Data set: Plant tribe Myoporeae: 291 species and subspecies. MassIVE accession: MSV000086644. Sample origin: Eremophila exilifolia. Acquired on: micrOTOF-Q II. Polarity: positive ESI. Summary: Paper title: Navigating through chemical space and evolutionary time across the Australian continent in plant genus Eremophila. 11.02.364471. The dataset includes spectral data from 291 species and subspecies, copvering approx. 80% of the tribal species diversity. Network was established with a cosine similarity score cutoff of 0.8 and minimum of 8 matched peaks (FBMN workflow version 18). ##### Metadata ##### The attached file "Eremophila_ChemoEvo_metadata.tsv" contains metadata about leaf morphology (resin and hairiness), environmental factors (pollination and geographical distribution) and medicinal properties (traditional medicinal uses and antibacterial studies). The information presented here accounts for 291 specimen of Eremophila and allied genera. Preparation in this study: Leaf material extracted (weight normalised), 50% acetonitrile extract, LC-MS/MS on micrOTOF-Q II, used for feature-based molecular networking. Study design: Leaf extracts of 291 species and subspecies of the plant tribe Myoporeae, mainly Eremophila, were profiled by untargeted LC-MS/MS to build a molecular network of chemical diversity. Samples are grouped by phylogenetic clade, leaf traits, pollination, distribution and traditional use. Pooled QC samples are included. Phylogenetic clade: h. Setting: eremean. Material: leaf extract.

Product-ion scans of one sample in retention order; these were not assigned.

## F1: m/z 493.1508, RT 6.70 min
145.0314	5
163.0383	8
177.0552	100
178.0540	13
189.0690	6
192.1502	5
195.0713	5
228.1287	5
339.1100	31
340.1081	5
358.3386	5

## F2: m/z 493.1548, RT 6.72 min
145.0300	8
177.0544	100
178.0572	18
179.0605	5
227.1254	9
231.1460	5
335.1849	6
339.1058	37
339.1587	12

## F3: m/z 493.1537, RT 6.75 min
137.0126	5
145.0249	4
163.0401	11
177.0543	100
178.0585	14
227.0327	4
227.0935	6
339.1054	33
339.2193	5
340.1176	5

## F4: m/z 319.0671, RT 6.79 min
107.0474	94
108.0533	8
134.0966	11
135.0470	10
146.0650	11
168.0077	19
177.0551	8
179.0332	54
182.0184	8
183.0278	63
188.0722	11
241.0480	100
242.0552	22
245.0809	78
246.0779	14
258.0510	25
273.0770	22
301.0674	10

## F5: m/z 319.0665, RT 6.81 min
107.0489	86
108.0531	9
123.0468	8
135.0430	17
146.0624	10
168.0028	13
179.0327	60
180.0378	9
182.0158	10
183.0279	100
213.0544	9
230.0547	10
241.0522	78
242.0531	28
245.0823	97
246.0832	17
258.0513	24
273.0768	21

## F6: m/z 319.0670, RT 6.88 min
107.0489	92
108.0507	7
135.0436	14
168.0059	19
179.0336	62
182.0193	8
183.0290	91
184.0298	12
213.0515	8
230.0570	8
241.0493	78
242.0531	17
245.0799	100
246.0826	11
258.0529	18
273.0751	21
286.0437	7
301.0742	8

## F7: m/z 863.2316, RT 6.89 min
163.0395	100
164.0418	11
177.0528	4
179.0663	8
181.0523	10
181.0727	10
307.0746	7
324.1071	6
325.0906	58
326.1015	6
327.1175	5
341.1182	4
377.1552	5
469.1294	7
487.1206	29
488.1278	9
629.1698	5
652.3301	5

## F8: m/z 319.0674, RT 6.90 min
107.0487	100
108.0523	6
135.0439	11
168.0053	19
179.0344	56
180.0384	6
183.0282	94
184.0325	7
213.0543	12
229.0493	9
230.0629	7
241.0493	78
242.0529	18
245.0803	74
246.0860	9
258.0557	26
273.0756	23
286.0487	11

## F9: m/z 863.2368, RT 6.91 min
163.0391	100
164.0415	12
179.0724	7
181.0517	9
307.0784	6
325.0943	50
326.0911	9
487.1257	17
488.1326	5

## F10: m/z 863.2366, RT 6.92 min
163.0392	100
164.0417	10
179.0733	5
181.0541	11
197.0779	6
325.0947	50
326.0961	11
487.1242	26
488.1400	7

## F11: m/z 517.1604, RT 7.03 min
109.0278	4
131.0464	5
147.0479	8
153.0500	4
177.0554	100
178.0579	11
179.0681	14
249.1385	5
309.0974	5
321.0913	5
321.1350	6
327.1235	8
333.1430	4
339.1036	8
340.1089	6
355.1165	18
355.1693	6
356.1206	7

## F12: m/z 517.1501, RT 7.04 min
137.0538	6
145.0243	5
147.0449	9
151.0404	5
161.0923	6
163.0497	7
177.0546	100
178.0580	15
179.0726	18
249.0702	5
283.2085	4
321.0904	11
327.1248	8
339.1043	7
355.1171	27
356.1089	6
373.1147	8
379.0814	4

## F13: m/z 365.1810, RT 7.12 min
81.0691	28
93.0708	19
95.0494	33
97.0653	18
107.0826	18
109.0657	23
119.0839	17
131.0844	20
147.0778	39
149.0957	20
161.0578	27
173.0927	24
175.0739	100
177.0909	20
191.1035	30
203.1054	33
205.1194	19
271.1335	27

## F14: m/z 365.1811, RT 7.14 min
81.0707	24
83.0480	19
95.0488	24
107.0871	19
109.0657	40
131.0841	25
145.1014	38
147.0807	30
163.1096	27
165.0886	23
173.0948	21
175.0730	100
177.0931	19
191.1062	26
203.1043	25
205.0847	19
233.1150	21
271.1317	28

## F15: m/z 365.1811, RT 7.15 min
81.0688	21
95.0488	47
97.0635	27
107.0853	18
109.0653	35
121.0643	20
131.0844	19
145.1004	26
147.0806	41
149.0950	18
161.0606	44
175.0741	100
177.0905	19
191.1032	21
203.1098	19
205.0866	22
243.1347	19
271.1283	21

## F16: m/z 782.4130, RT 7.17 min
249.1261	6
301.2397	5
329.1812	10
347.1828	13
349.2384	6
365.1963	100
366.1995	15
383.2090	6
590.1998	6

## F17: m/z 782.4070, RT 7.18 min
289.1971	5
309.0910	5
329.2199	5
347.1785	17
365.1952	100
366.1947	22
366.2608	13
383.2076	15
401.2006	8

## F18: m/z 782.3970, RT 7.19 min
86.0620	5
205.0752	6
291.1389	6
301.1819	7
329.1718	8
347.1917	19
348.1897	12
365.1934	100
366.2015	20
367.1921	8
383.2120	10

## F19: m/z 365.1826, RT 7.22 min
81.0673	31
95.0466	26
97.0637	24
109.0639	35
121.0632	30
131.0837	23
133.0656	19
145.1005	22
147.0810	44
159.0804	20
161.0621	34
163.1100	17
173.0992	21
175.0748	100
177.0917	20
191.1028	22
203.1048	31
271.1337	26

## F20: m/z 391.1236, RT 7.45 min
81.0673	10
135.0826	5
145.0299	18
149.0775	8
151.0773	17
152.0823	6
161.0503	10
163.0391	5
177.0534	100
177.1293	5
178.0591	7
178.1552	6
179.0667	12
195.0607	31
195.1290	9
196.0681	6

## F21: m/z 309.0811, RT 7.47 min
83.0484	5
89.0408	5
117.0353	7
135.0428	8
145.0283	16
163.0389	100
164.0418	14

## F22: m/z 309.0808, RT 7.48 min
117.0370	5
135.0440	11
145.0288	15
163.0389	100
164.0445	11

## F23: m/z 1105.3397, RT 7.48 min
177.0527	19
179.0700	15
195.0654	46
197.0798	29
339.1021	6
341.1241	8
342.1166	4
373.1216	23
374.1434	5
391.1367	100
392.1431	21
553.1968	19
554.1921	10

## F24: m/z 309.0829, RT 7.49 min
117.0331	5
135.0445	9
145.0284	15
163.0387	100
164.0417	11

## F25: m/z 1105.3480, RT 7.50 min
177.0527	16
179.0728	10
195.0642	36
197.0805	27
198.0816	5
339.1194	4
341.1254	8
359.1374	4
373.1292	14
374.1293	5
391.1400	100
392.1376	24
553.1874	24
554.1824	8

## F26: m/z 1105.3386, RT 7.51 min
177.0572	11
179.0680	18
195.0634	40
197.0789	36
198.0928	4
341.1259	9
359.1292	4
373.1287	18
391.1407	100
392.1385	23
393.1420	4
535.1762	5
553.1893	25
554.2064	10

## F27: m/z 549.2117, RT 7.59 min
151.0693	5
163.0388	100
164.0435	13
164.0830	4
177.0537	8
181.0531	11
195.0788	5
227.1607	7
287.0616	6
325.0943	6

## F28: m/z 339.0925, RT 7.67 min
69.0430	5
117.0305	9
145.0283	24
146.0743	4
163.0707	5
177.0548	100
178.0561	17
189.0632	6
203.1124	6
207.0585	5

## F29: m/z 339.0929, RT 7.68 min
61.0306	4
85.0270	4
97.0267	8
119.0562	5
145.0300	28
177.0557	100
178.0563	10
195.0603	6
303.1573	6

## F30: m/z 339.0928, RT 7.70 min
83.0485	4
85.0312	5
97.0283	6
109.0277	4
129.0537	4
145.0261	47
146.0247	6
171.0900	4
177.0547	100
178.0592	18

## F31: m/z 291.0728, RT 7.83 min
95.0495	4
117.0349	6
135.0412	15
145.0304	13
163.0384	100

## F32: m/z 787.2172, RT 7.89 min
163.0375	21
291.0848	35
292.0861	9
309.0967	100
310.1059	15

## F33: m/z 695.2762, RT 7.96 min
95.0764	5
97.0287	27
145.0286	6
167.0342	81
168.0353	10
177.0528	83
178.0510	10
192.0770	5
207.1411	24
208.1409	6
225.1452	5
238.1641	5
245.0872	10
273.0856	15
291.0864	100
292.0873	18
309.0978	49

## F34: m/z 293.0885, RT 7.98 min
111.0854	5
119.0486	24
120.0510	5
131.0835	7
146.0630	5
147.0465	100
148.0464	7
163.0419	12
228.1454	6

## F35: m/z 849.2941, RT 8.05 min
93.0680	5
121.1020	40
122.1057	8
149.0922	42
163.0366	21
163.0961	6
167.1064	16
179.0732	13
283.1391	8
293.1404	6
311.1466	34
312.1485	20
325.0920	6
473.1855	100
474.1796	34
475.1766	7
635.2578	8
669.2636	6

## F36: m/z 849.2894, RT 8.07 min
69.0372	7
121.1009	38
149.0975	47
150.1004	7
163.0395	15
167.1043	12
197.0819	9
293.1283	22
311.1483	60
312.1443	12
313.1671	7
473.1803	100
474.1776	25
474.2910	7
475.1922	8
635.2302	11
669.2125	7
670.2759	9

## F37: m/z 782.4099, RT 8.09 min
335.2275	5
347.1850	14
365.1938	6
383.2046	100
384.2106	25
385.2021	6
400.2307	16

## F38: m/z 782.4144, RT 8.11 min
309.0963	5
335.1781	6
347.1785	12
347.2439	5
365.1984	13
383.2063	100
384.2090	25
385.1983	5
400.2386	6

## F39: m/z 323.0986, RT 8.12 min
81.0332	5
93.0743	5
95.0903	4
107.0847	6
117.0345	4
145.0284	45
161.0926	4
163.0462	7
177.0536	100
178.0594	14

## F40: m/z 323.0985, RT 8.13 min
83.0465	7
117.0365	12
145.0286	50
146.0311	10
149.0582	6
163.0382	16
163.0648	7
177.0541	100
178.0552	8
207.0969	5

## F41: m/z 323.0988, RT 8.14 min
109.0610	5
117.0324	9
137.0639	4
145.0293	51
146.0329	6
149.0591	10
163.0370	18
177.0551	100
178.0586	12

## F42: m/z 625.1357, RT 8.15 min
177.0543	37
178.0595	5
287.0574	100
288.0641	16
321.0967	6
339.1083	11

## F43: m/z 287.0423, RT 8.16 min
69.0678	23
81.0697	63
83.0452	21
93.0711	23
95.0861	35
97.0614	30
101.0237	24
105.0736	24
125.0576	100
133.1007	59
137.0606	22
147.1101	28
147.1450	25
153.0177	35
165.1286	46
165.1732	27
207.0985	55
211.1232	26

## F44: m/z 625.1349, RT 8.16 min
163.0427	4
177.0529	59
178.0586	5
249.0948	4
287.0532	100
288.0630	15
339.1053	6

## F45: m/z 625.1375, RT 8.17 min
177.0538	45
178.0538	10
207.0667	5
287.0544	100
288.0552	14
321.0972	4
322.1145	4
339.1032	6
485.9891	5

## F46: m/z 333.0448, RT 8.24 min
109.0655	7
135.0774	8
137.0244	5
187.1423	4
231.0961	4
318.0375	100
319.0410	23

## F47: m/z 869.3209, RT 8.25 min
163.0388	100
169.1222	43
179.0697	17
197.0773	22
271.0544	11
271.0898	12
331.1596	34
332.1734	11
349.1659	28
439.1754	12
457.2007	36
458.1889	12
473.2209	11
475.2045	29
491.2224	19
493.2088	80
494.2089	24
671.2518	12

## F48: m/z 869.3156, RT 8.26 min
123.1146	9
163.0384	100
164.0456	13
169.1208	25
179.0699	10
197.0747	15
331.1786	31
332.1667	9
349.1599	11
439.1674	8
439.2103	10
457.1944	20
475.2057	25
491.2343	17
493.2101	64
494.2051	14
653.2757	11
671.2729	12

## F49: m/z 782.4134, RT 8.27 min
335.1768	10
336.1810	5
347.1833	30
348.1856	7
365.1941	22
366.2001	5
366.2441	4
383.2059	100
384.2067	22
384.2866	6
385.1974	4
400.2321	51
401.2360	13
401.3123	4

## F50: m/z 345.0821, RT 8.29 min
69.0337	10
109.0657	10
133.0655	7
145.1363	7
269.0570	6
284.0640	15
285.0717	10
297.0384	11
298.0419	6
311.0556	22
312.0656	43
312.1534	8
313.0691	24
315.0522	100
316.0522	15
329.0663	45
330.0752	48
331.0882	14

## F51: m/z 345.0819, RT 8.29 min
79.0522	4
109.0621	10
133.0678	6
269.0411	6
271.1227	4
284.0661	18
287.0462	8
297.0371	8
311.0517	38
312.0621	49
313.0739	12
315.0469	100
316.0526	15
329.0616	28
330.0707	44
331.0735	13

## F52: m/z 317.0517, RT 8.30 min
168.0043	7
302.0424	100
303.0457	20

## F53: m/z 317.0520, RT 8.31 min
302.0424	100
303.0451	15

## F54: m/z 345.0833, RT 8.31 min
125.0954	4
269.0456	9
283.0666	5
283.1013	5
284.0685	21
285.0723	5
287.0566	12
297.0388	15
311.0544	40
312.0615	67
313.0660	18
315.0505	100
316.0527	25
317.0563	6
329.0696	48
330.0724	44
331.0815	5

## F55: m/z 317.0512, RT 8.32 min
302.0428	100
303.0444	17

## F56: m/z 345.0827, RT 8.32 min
161.0618	4
269.0518	7
283.0599	4
284.0662	13
285.0703	5
287.0540	8
297.0434	9
298.0468	5
301.0647	5
311.0539	29
312.0623	47
313.0661	19
315.0489	100
316.0586	14
329.0671	37
330.0720	44
331.0710	8

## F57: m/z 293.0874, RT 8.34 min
91.0533	7
111.0445	4
119.0502	14
147.0445	100
148.0480	10

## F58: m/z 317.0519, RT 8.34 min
302.0412	100
303.0445	17

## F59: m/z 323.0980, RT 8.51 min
145.0283	26
177.0548	100
178.0589	13

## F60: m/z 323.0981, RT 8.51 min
83.0502	4
145.0290	25
146.0317	7
177.0558	100
178.0574	17
